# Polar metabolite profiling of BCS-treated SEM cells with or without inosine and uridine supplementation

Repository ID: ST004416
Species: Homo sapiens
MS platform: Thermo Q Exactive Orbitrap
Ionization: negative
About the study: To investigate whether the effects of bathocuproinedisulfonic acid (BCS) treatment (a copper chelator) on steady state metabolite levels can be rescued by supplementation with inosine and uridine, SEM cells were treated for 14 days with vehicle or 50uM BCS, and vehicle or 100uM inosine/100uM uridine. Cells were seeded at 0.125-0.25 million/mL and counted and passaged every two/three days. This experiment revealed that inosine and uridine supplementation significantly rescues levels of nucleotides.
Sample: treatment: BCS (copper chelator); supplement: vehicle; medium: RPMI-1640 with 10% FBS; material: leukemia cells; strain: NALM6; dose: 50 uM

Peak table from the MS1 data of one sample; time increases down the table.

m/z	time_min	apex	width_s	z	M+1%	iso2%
75.009	7.64	5.5e5	8	-	-	-
117.009	7.64	3.6e5	14	-	-	-
185.010	7.64	3.0e5	25	-	-	-
321.046	7.66	1.8e6	24	-	-	-
147.022	7.66	8.4e5	8	-	-	-
384.050	7.66	3.9e5	10	-	-	-
137.036	7.66	2.9e5	16	-	-	-
234.062	7.66	2.6e5	14	-	-	-
199.806	7.68	1.7e6	7	-	-	-
174.963	7.68	1.2e6	15	-	-	-
586.993	7.68	8.7e5	6	-	-	-
275.041	7.68	8.7e5	17	-	-	-
307.989	7.68	8.0e5	7	-	-	-
392.036	7.68	7.4e5	18	-	-	-
183.007	7.68	6.8e5	22	-	-	-
397.964	7.68	6.7e5	8	-	-	-
259.984	7.68	6.3e5	10	-	-	-
319.031	7.68	6.3e5	21	-	-	-
570.997	7.68	6.1e5	10	-	-	-
145.000	7.68	6.0e5	26	-	-	-
88.988	7.68	5.5e5	44	-	-	-
164.984	7.68	5.3e5	7	-	-	-
217.036	7.68	4.9e5	18	-	-	-
143.036	7.68	4.2e5	17	-	-	-
392.091	7.68	2.2e5	9	-	-	-
226.013	7.70	1.8e6	30	-	-	-
201.052	7.70	1.1e6	14	-	-	-
233.067	7.70	9.0e5	11	-	-	-
310.067	7.70	6.8e5	17	-	-	-
123.063	7.70	6.1e5	13	-	-	-
145.029	7.70	6.0e5	15	-	-	-
201.018	7.70	4.8e5	17	-	-	-
88.012	7.70	4.7e5	19	-	-	-
152.997	7.70	4.3e5	21	-	-	-
291.072	7.70	4.3e5	16	-	-	-
133.016	7.70	4.0e5	33	-	-	-
245.007	7.70	3.9e5	10	-	-	-
423.059	7.70	3.4e5	19	-	-	-
246.020	7.70	3.2e5	18	-	-	-
198.984	7.70	3.0e5	18	-	-	-
247.046	7.72	1.2e6	28	-	-	-
244.023	7.72	7.7e5	18	-	-	-
92.928	7.72	7.3e5	16	-	-	-
329.073	7.72	5.6e5	7	-	-	-
155.036	7.72	4.7e5	21	-	-	-
295.067	7.72	4.2e5	29	-	-	-
187.026	7.72	3.7e5	21	-	-	-
246.026	7.72	3.0e5	14	-	-	-
207.052	7.72	2.7e5	10	-	-	-
160.993	7.74	1.7e6	16	-	-	-
235.046	7.74	1.6e6	23	-	-	-
278.998	7.74	1.6e6	8	-	-	-
216.994	7.74	1.3e6	18	-	-	-
75.009	7.74	1.2e6	7	-	-	-
201.041	7.74	8.2e5	15	-	-	-
215.057	7.74	7.6e5	20	-	-	-
86.001	7.74	6.9e5	22	-	-	-
175.011	7.74	6.8e5	14	-	-	-
318.052	7.74	6.5e5	29	-	-	-
228.010	7.74	6.1e5	28	-	-	-
124.989	7.74	6.1e5	17	-	-	-
401.057	7.74	6.0e5	11	-	-	-
94.925	7.74	5.8e5	14	-	-	-
237.062	7.74	4.6e5	19	-	-	-
382.067	7.74	4.3e5	16	-	-	-
371.047	7.74	4.1e5	31	-	-	-
216.000	7.74	3.2e5	17	-	-	-
331.088	7.74	3.2e5	7	-	-	-
422.143	7.74	3.2e5	6	-	-	-
451.090	7.74	3.1e5	9	-	-	-
226.018	7.74	2.8e5	54	-	-	-
159.031	7.74	2.7e5	10	-	-	-
141.021	7.74	2.6e5	13	-	-	-
101.005	7.74	1.9e5	7	-	-	-
217.030	7.76	1.9e6	26	-	-	-
175.087	7.76	1.7e6	7	-	-	-
277.056	7.76	1.4e6	42	-	-	-
391.088	7.76	1.1e6	14	-	-	-
409.099	7.76	7.5e5	34	-	-	-
369.085	7.76	5.3e5	14	-	-	-
269.014	7.76	4.4e5	8	-	-	-
153.032	7.76	3.6e5	8	-	-	-
362.993	7.76	3.5e5	9	-	-	-
353.090	7.76	3.4e5	15	-	-	-
578.949	7.76	2.6e5	14	-	-	-
141.032	7.76	2.5e5	10	-	-	-
274.057	7.76	2.4e5	22	-	-	-
203.015	7.76	2.4e5	15	-	-	-
72.943	7.76	2.4e5	8	-	-	-
125.026	7.78	8.4e5	18	-	-	-
144.003	7.78	6.8e5	15	-	-	-
263.041	7.78	6.3e5	26	-	-	-
327.057	7.78	5.0e5	13	-	-	-
293.051	7.78	4.4e5	32	-	-	-
278.002	7.78	3.7e5	10	-	-	-
347.060	7.78	3.1e5	8	-	-	-
435.094	7.78	2.2e5	9	-	-	-
348.062	7.80	1.4e6	22	-	-	-
383.064	7.80	1.4e6	20	1	19	-
144.971	7.80	1.0e6	15	-	-	-
382.965	7.80	4.4e5	31	-	-	-
122.026	7.80	3.6e5	21	-	-	-
163.062	7.80	3.0e5	21	-	-	-
293.068	7.80	2.8e5	10	-	-	-
356.055	7.80	2.6e5	6	-	-	-
343.042	7.80	2.6e5	8	-	-	-
215.020	7.80	2.1e5	16	-	-	-
116.984	7.80	2.0e5	17	-	-	-
699.084	7.80	1.7e5	16	-	-	-
141.982	7.82	3.1e5	14	-	-	-
279.072	7.82	1.9e5	13	-	-	-
175.049	7.84	5.2e5	15	-	-	-
249.062	7.84	4.6e5	25	-	-	-
151.982	7.84	2.4e5	7	-	-	-
275.013	7.84	1.9e5	18	-	-	-
402.014	7.85	6.8e5	10	-	-	-
350.062	7.85	6.2e5	22	-	-	-
379.069	7.85	6.1e5	16	-	-	-
381.084	7.85	5.6e5	15	-	-	-
331.047	7.85	5.5e5	23	-	-	-
437.073	7.85	4.3e5	11	-	-	-
700.078	7.85	3.7e5	15	-	-	-
395.064	7.85	3.6e5	16	-	-	-
441.089	7.85	2.6e5	13	-	-	-
477.069	7.85	2.1e5	17	-	-	-
305.032	7.85	1.9e5	10	-	-	-
145.052	7.85	1.4e5	13	-	-	-
255.992	7.87	1.3e6	13	1	11	-
439.090	7.87	8.1e5	10	-	-	-
432.024	7.87	5.1e5	11	-	-	-
495.079	7.87	4.2e5	13	-	-	-
212.003	7.87	3.2e5	13	-	-	-
438.093	7.87	1.9e5	9	-	-	-
224.941	7.87	1.9e5	9	-	-	-
497.095	7.87	1.7e5	12	-	-	-
422.996	7.87	1.6e5	9	-	-	-
563.949	7.89	7.2e5	17	1	38	-
407.063	7.89	5.4e5	17	-	-	-
363.074	7.89	3.0e5	17	-	-	-
469.100	7.89	2.8e5	14	-	-	-
272.944	7.89	2.4e5	9	-	-	-
308.981	7.89	2.3e5	13	-	-	-
264.072	7.89	2.0e5	9	-	-	-
378.073	7.89	1.7e5	7	-	-	-
391.068	7.89	1.7e5	13	-	-	-
95.014	7.89	1.6e5	8	-	-	-
397.079	7.89	1.3e5	8	-	-	-
464.072	7.89	1.2e5	8	-	-	-
71.014	7.91	1.3e6	7	-	-	-
318.096	7.91	2.9e5	14	-	-	-
270.946	7.91	2.8e5	11	-	-	-
380.064	7.91	2.8e5	15	-	-	-
136.042	7.91	2.5e5	10	-	-	-
407.083	7.91	2.3e5	12	-	-	-
130.089	7.91	2.2e5	14	-	-	-
114.057	7.91	2.2e5	12	-	-	-
409.079	7.91	2.1e5	8	-	-	-
513.090	7.91	1.7e5	9	-	-	-
461.074	7.93	9.4e5	15	-	-	-
698.081	7.93	9.1e5	16	-	-	-
334.076	7.93	8.7e5	42	-	-	-
383.985	7.93	7.2e5	10	-	-	-
419.064	7.93	6.0e5	9	-	-	-
256.949	7.93	4.7e5	18	-	-	-
254.951	7.93	4.6e5	10	-	-	-
465.069	7.93	4.1e5	15	-	-	-
251.077	7.93	4.0e5	10	-	-	-
168.044	7.93	3.9e5	15	-	-	-
576.031	7.93	3.6e5	18	-	-	-
448.078	7.93	2.7e5	11	-	-	-
379.032	7.93	2.5e5	10	-	-	-
377.073	7.93	2.5e5	13	-	-	-
172.026	7.93	2.4e5	18	-	-	-
389.053	7.93	2.4e5	10	-	-	-
322.980	7.93	1.8e5	14	-	-	-
433.079	7.93	1.5e5	9	-	-	-
151.005	7.95	1.4e6	11	-	-	-
417.048	7.95	4.4e5	8	-	-	-
223.046	7.95	2.9e5	31	-	-	-
87.045	7.95	2.8e5	9	-	-	-
333.068	7.95	2.2e5	16	-	-	-
379.088	7.95	2.0e5	13	-	-	-
453.089	7.95	2.0e5	12	-	-	-
154.982	7.95	1.8e5	16	-	-	-
215.978	7.95	1.5e5	8	-	-	-
320.965	7.95	1.5e5	7	-	-	-
409.062	7.95	1.5e5	9	-	-	-
304.060	7.95	1.5e5	9	-	-	-
405.067	7.95	1.5e5	8	-	-	-
256.096	7.95	1.3e5	7	-	-	-
540.053	7.97	1.7e6	11	1	15	-
80.965	7.97	8.5e5	26	-	-	-
146.047	7.97	4.4e5	13	-	-	-
169.009	7.97	3.3e5	17	-	-	-
283.264	7.97	2.9e5	13	-	-	-
467.085	7.97	2.4e5	13	-	-	-
124.000	7.97	2.1e5	12	-	-	-
256.236	7.97	1.6e5	7	-	-	-
341.062	7.97	1.4e5	9	-	-	-
330.051	7.97	1.3e5	12	-	-	-
86.025	7.97	1.3e5	6	-	-	-
127.053	7.99	1.6e6	9	-	-	-
335.062	7.99	1.2e6	14	-	-	-
445.043	7.99	3.7e5	8	-	-	-
123.010	7.99	3.3e5	16	-	-	-
100.040	7.99	2.8e5	13	-	-	-
212.076	7.99	2.5e5	14	-	-	-
166.055	7.99	2.5e5	12	-	-	-
408.059	8.01	1.0e6	20	-	-	-
436.081	8.01	6.7e5	15	-	-	-
346.046	8.01	6.0e5	14	-	-	-
287.041	8.01	4.6e5	13	-	-	-
250.029	8.01	3.2e5	32	-	-	-
110.992	8.01	2.2e5	15	-	-	-
503.054	8.01	2.1e5	8	-	-	-
109.042	8.01	1.8e5	6	-	-	-
395.083	8.01	1.6e5	5	-	-	-
429.048	8.03	1.8e6	7	1	11	-
449.074	8.03	1.0e6	14	-	-	-
421.062	8.03	9.6e5	8	-	-	-
479.085	8.03	5.6e5	15	-	-	-
523.074	8.03	4.3e5	11	-	-	-
303.465	8.03	3.7e5	9	-	-	-
316.035	8.03	3.6e5	6	-	-	-
838.140	8.05	1.6e6	14	-	-	-
203.021	8.05	1.0e6	9	-	-	-
165.021	8.05	5.7e5	9	-	-	-
73.029	8.07	3.4e5	6	-	-	-
86.000	8.08	1.9e6	5	-	-	-
175.047	8.08	1.9e6	6	-	-	-
363.057	8.08	1.4e6	9	-	-	-
570.998	8.08	1.0e6	18	-	-	-
174.967	8.10	1.9e6	7	-	-	-
607.938	8.10	1.7e6	8	-	-	-
79.957	8.10	1.1e6	7	-	-	-
214.986	8.10	1.0e6	11	-	-	-
271.004	8.12	1.8e6	18	-	-	-
361.047	8.12	1.5e6	38	-	-	-
302.044	8.12	1.2e6	14	-	-	-
456.086	8.12	9.1e5	15	-	-	-
499.051	8.14	1.9e6	9	-	-	-
311.169	8.14	1.2e6	7	-	-	-
170.010	8.14	8.7e5	11	-	-	-
174.781	8.16	1.3e6	10	-	-	-
390.036	8.18	1.2e6	13	-	-	-
212.999	8.20	1.8e6	29	-	-	-
73.029	8.20	1.4e6	32	-	-	-
125.008	8.20	1.4e6	8	-	-	-
325.184	8.24	1.3e6	31	-	-	-
175.271	8.26	1.7e6	16	-	-	-
175.316	8.26	1.2e6	8	-	-	-
88.012	8.28	1.4e6	26	-	-	-
393.013	8.29	1.2e6	36	-	-	-
176.136	8.33	1.5e6	22	-	-	-
311.169	8.35	1.3e6	5	-	-	-
409.099	8.35	7.6e5	14	-	-	-
173.926	8.37	1.8e6	17	-	-	-
175.272	8.39	1.6e6	16	-	-	-
72.993	8.39	8.3e5	33	-	-	-
395.064	8.41	1.6e6	15	-	-	-
174.983	8.41	1.5e6	19	-	-	-
366.970	8.43	9.5e5	14	-	-	-
549.058	8.49	9.5e5	15	-	-	-
174.781	8.50	1.6e6	16	-	-	-
483.105	8.50	1.3e6	9	-	-	-
174.994	8.52	1.3e6	21	-	-	-
570.998	8.52	1.1e6	25	-	-	-
152.990	8.54	1.0e6	23	-	-	-
391.087	8.54	9.4e5	18	-	-	-
358.090	8.54	6.8e5	6	-	-	-
102.056	8.56	1.4e6	14	-	-	-
175.057	8.56	1.1e6	9	-	-	-
409.099	8.58	1.5e6	17	-	-	-
389.013	8.58	1.1e6	24	-	-	-
249.025	8.58	7.6e5	14	-	-	-
487.200	8.58	5.8e5	26	-	-	-
84.993	8.58	5.6e5	14	-	-	-
407.063	8.60	1.6e6	9	-	-	-
138.987	8.60	5.7e5	19	-	-	-
332.075	8.60	5.2e5	14	-	-	-
251.041	8.62	7.5e5	11	-	-	-
374.053	8.62	6.5e5	8	-	-	-
177.041	8.62	5.8e5	8	-	-	-
247.046	8.64	1.7e6	17	-	-	-
309.019	8.64	8.9e5	13	-	-	-
287.041	8.64	8.8e5	10	-	-	-
170.010	8.64	7.7e5	17	-	-	-
501.216	8.64	5.8e5	23	-	-	-
394.951	8.64	4.8e5	7	-	-	-
272.089	8.64	3.4e5	15	-	-	-
573.031	8.66	1.9e6	11	-	-	-
619.098	8.66	6.7e5	25	-	-	-
394.067	8.66	5.1e5	7	-	-	-
104.036	8.68	1.8e6	14	-	-	-
461.074	8.68	1.7e6	31	-	-	-
74.025	8.68	1.3e6	17	-	-	-
489.069	8.68	1.1e6	31	-	-	-
182.059	8.68	9.4e5	17	-	-	-
507.080	8.68	9.3e5	21	-	-	-
396.998	8.68	8.5e5	11	-	-	-
175.053	8.68	8.5e5	8	-	-	-
460.078	8.68	4.1e5	7	-	-	-
397.964	8.68	4.0e5	25	-	-	-
488.073	8.68	2.9e5	13	-	-	-
278.060	8.70	1.1e6	19	-	-	-
325.184	8.70	8.5e5	77	-	-	-
453.089	8.70	6.8e5	29	-	-	-
340.061	8.70	5.2e5	10	-	-	-
122.992	8.70	3.5e5	20	-	-	-
78.957	8.70	3.3e5	16	-	-	-
265.056	8.71	1.5e6	37	-	-	-
83.014	8.71	1.4e6	26	-	-	-
251.024	8.71	1.4e6	11	-	-	-
201.022	8.71	9.8e5	28	-	-	-
686.123	8.71	5.2e5	11	-	-	-
300.048	8.71	4.9e5	8	-	-	-
108.005	8.71	3.3e5	17	-	-	-
124.000	8.73	1.2e6	26	-	-	-
261.073	8.73	1.1e6	15	-	-	-
475.066	8.73	5.7e5	21	-	-	-
197.982	8.73	4.9e5	11	-	-	-
697.053	8.73	2.9e5	13	-	-	-
116.984	8.73	2.7e5	14	-	-	-
569.013	8.75	1.0e6	11	1	23	-
175.044	8.75	6.2e5	13	-	-	-
189.005	8.75	4.7e5	20	-	-	-
96.970	8.77	1.4e6	14	-	-	-
137.042	8.77	9.5e5	13	-	-	-
296.021	8.77	6.7e5	14	-	-	-
167.990	8.77	4.6e5	30	-	-	-
168.013	8.77	2.5e5	15	-	-	-
137.026	8.77	2.5e5	40	-	-	-
309.046	8.77	2.3e5	17	-	-	-
678.076	8.79	7.1e5	11	-	-	-
197.008	8.79	6.2e5	24	-	-	-
171.015	8.79	5.9e5	7	-	-	-
431.077	8.79	5.6e5	22	-	-	-
401.990	8.79	3.6e5	10	-	-	-
370.985	8.79	3.5e5	10	-	-	-
152.997	8.79	2.6e5	18	-	-	-
174.982	8.79	2.4e5	10	-	-	-
369.021	8.81	1.1e6	10	1	31	-
132.032	8.81	1.0e6	14	-	-	-
335.062	8.81	8.0e5	16	-	-	-
311.169	8.81	6.7e5	91	-	-	-
248.984	8.81	5.2e5	14	-	-	-
525.036	8.81	4.9e5	14	-	-	-
530.104	8.81	3.3e5	11	-	-	-
114.021	8.81	2.7e5	9	-	-	-
465.069	8.81	1.9e5	8	-	-	-
164.029	8.81	1.8e5	8	-	-	-
261.061	8.83	7.9e5	33	-	-	-
320.062	8.83	4.6e5	13	-	-	-
365.002	8.83	3.7e5	11	-	-	-
286.050	8.83	3.0e5	10	-	-	-
395.083	8.83	2.7e5	16	-	-	-
187.026	8.83	2.6e5	13	-	-	-
86.025	8.83	2.6e5	6	-	-	-
322.050	8.83	2.1e5	8	-	-	-
192.989	8.85	4.8e5	13	-	-	-
389.033	8.85	3.4e5	20	-	-	-
537.016	8.85	3.2e5	10	-	-	-
203.021	8.85	2.5e5	22	-	-	-
334.126	8.85	1.9e5	13	-	-	-
174.014	8.85	1.9e5	6	-	-	-
126.021	8.87	4.3e5	30	-	-	-
425.085	8.87	2.9e5	20	-	-	-
112.005	8.87	2.3e5	20	-	-	-
363.057	8.89	9.5e5	15	-	-	-
205.036	8.89	3.4e5	17	-	-	-
364.037	8.91	5.5e5	16	-	-	-
371.019	8.91	5.3e5	16	-	-	-
136.042	8.91	4.1e5	45	-	-	-
212.963	8.91	2.3e5	8	-	-	-
568.977	8.91	2.3e5	9	-	-	-
242.013	8.91	2.1e5	25	-	-	-
394.052	8.93	1.2e6	34	1	19	-
477.069	8.93	7.9e5	18	-	-	-
278.999	8.93	4.7e5	24	-	-	-
487.099	8.93	4.4e5	12	-	-	-
229.012	8.93	4.3e5	14	-	-	-
319.048	8.93	3.6e5	17	-	-	-
620.102	8.93	2.2e5	10	-	-	-
393.068	8.93	2.0e5	7	-	-	-
385.016	8.93	2.0e5	15	-	-	-
453.015	8.93	1.9e5	16	-	-	-
177.005	8.93	1.9e5	16	-	-	-
174.963	8.94	1.5e6	13	-	-	-
428.027	8.94	2.9e5	20	-	-	-
405.047	8.94	2.6e5	21	-	-	-
149.047	8.94	1.6e5	13	-	-	-
483.078	8.94	1.6e5	10	-	-	-
124.009	8.96	1.8e6	7	-	-	-
495.079	8.96	1.4e6	13	1	19	-
175.089	8.96	7.7e5	6	-	-	-
337.056	8.96	5.2e5	13	-	-	-
259.984	8.96	3.6e5	9	-	-	-
171.031	8.96	3.4e5	24	-	-	-
221.031	8.96	3.0e5	10	-	-	-
102.020	8.96	2.7e5	17	-	-	-
